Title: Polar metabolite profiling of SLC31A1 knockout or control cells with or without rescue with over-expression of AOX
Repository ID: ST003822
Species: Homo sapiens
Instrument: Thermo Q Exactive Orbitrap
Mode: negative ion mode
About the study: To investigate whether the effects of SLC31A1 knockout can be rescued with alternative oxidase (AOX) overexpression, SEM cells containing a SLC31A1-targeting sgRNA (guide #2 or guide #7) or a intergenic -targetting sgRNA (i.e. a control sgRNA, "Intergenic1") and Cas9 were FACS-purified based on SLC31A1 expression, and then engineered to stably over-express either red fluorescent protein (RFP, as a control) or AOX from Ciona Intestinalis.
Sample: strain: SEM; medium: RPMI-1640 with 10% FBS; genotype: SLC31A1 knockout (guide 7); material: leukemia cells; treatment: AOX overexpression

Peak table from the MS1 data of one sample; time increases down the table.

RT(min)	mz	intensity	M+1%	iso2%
11.80	199.171	1.5e5	-	-
11.80	305.064	1.2e5	-	-
11.80	444.023	7.4e4	-	-
11.82	123.009	2.6e5	-	-
11.82	153.945	2.1e5	-	-
11.82	443.021	2.0e5	-	-
11.82	100.988	1.6e5	-	-
11.82	123.986	1.1e5	-	-
11.82	482.962	1.1e5	-	-
11.82	211.002	1.1e5	-	-
11.82	157.015	1.1e5	-	-
11.82	139.004	1.1e5	-	-
11.82	185.082	1.0e5	-	-
11.82	87.045	9.2e4	-	-
11.82	362.053	7.6e4	-	-
11.82	362.085	7.4e4	-	-
11.82	440.057	6.8e4	-	-
11.84	233.031	2.0e5	-	-
11.85	197.977	1.0e6	-	-
11.85	153.990	6.5e5	-	-
11.85	198.060	6.1e5	-	-
11.85	244.047	5.4e5	9	-
11.85	449.075	2.9e5	-	-
11.85	439.054	2.8e5	-	-
11.85	98.490	2.3e5	-	-
11.85	390.982	2.0e5	-	-
11.85	350.042	2.0e5	-	-
11.85	261.025	1.3e5	-	-
11.85	461.095	1.2e5	-	-
11.85	463.074	1.0e5	13	-
11.85	419.085	1.0e5	-	-
11.85	290.968	9.9e4	-	-
11.85	448.078	9.2e4	-	-
11.85	269.015	8.7e4	-	-
11.85	517.084	8.3e4	-	-
11.85	553.106	8.3e4	-	-
11.85	239.060	7.8e4	-	-
11.85	112.004	7.4e4	-	-
11.85	142.051	7.0e4	-	-
11.85	235.047	6.8e4	-	-
11.87	197.995	1.2e6	-	-
11.87	200.986	6.5e5	-	-
11.87	154.002	6.3e5	-	-
11.87	197.999	4.4e5	-	-
11.87	107.991	3.3e5	-	-
11.87	154.985	2.6e5	-	-
11.87	168.984	2.4e5	-	-
11.87	351.058	2.1e5	-	-
11.87	109.007	1.8e5	-	-
11.87	164.018	1.4e5	-	-
11.87	124.987	1.0e5	-	-
11.87	424.082	6.7e4	-	-
11.90	151.994	9.0e5	-	-
11.90	110.991	9.0e5	-	-
11.90	125.002	8.7e5	-	-
11.90	135.986	8.4e5	-	-
11.90	108.000	7.7e5	-	-
11.90	138.986	3.8e5	-	-
11.90	153.946	3.5e5	-	-
11.90	96.004	2.8e5	-	-
11.90	212.990	2.1e5	-	-
11.90	229.959	2.0e5	-	-
11.90	110.000	1.7e5	-	-
11.90	167.989	1.5e5	-	-
11.90	119.035	1.4e5	-	-
11.90	137.998	1.3e5	-	-
11.90	155.003	1.2e5	-	-
11.90	229.036	1.0e5	-	-
11.90	233.155	8.8e4	-	-
11.90	493.086	8.2e4	-	-
11.90	231.052	8.0e4	-	-
11.90	381.068	7.6e4	-	-
11.90	237.093	7.1e4	-	-
11.90	236.998	6.9e4	-	-
11.92	207.015	1.2e6	-	-
11.92	154.997	7.3e5	-	-
11.92	75.009	6.7e5	-	-
11.92	108.992	6.6e5	-	-
11.92	219.969	4.8e5	-	-
11.92	198.004	4.4e5	-	-
11.92	154.994	3.4e5	-	-
11.92	139.994	3.1e5	-	-
11.92	123.009	1.7e5	-	-
11.92	309.965	1.7e5	-	-
11.92	418.963	1.6e5	10	-
11.92	471.100	1.4e5	-	-
11.92	126.020	1.3e5	-	-
11.92	138.002	1.3e5	-	-
11.92	124.998	1.1e5	-	-
11.92	140.036	1.0e5	-	-
11.92	157.051	1.0e5	-	-
11.92	447.079	8.7e4	-	-
11.92	114.056	8.6e4	-	-
11.92	302.998	6.8e4	-	-
11.94	306.986	1.4e6	14	-
11.94	364.992	6.3e5	17	-
11.94	423.024	5.8e5	-	-
11.94	425.039	5.3e5	-	-
11.94	259.985	3.8e5	-	-
11.94	379.033	3.3e5	-	-
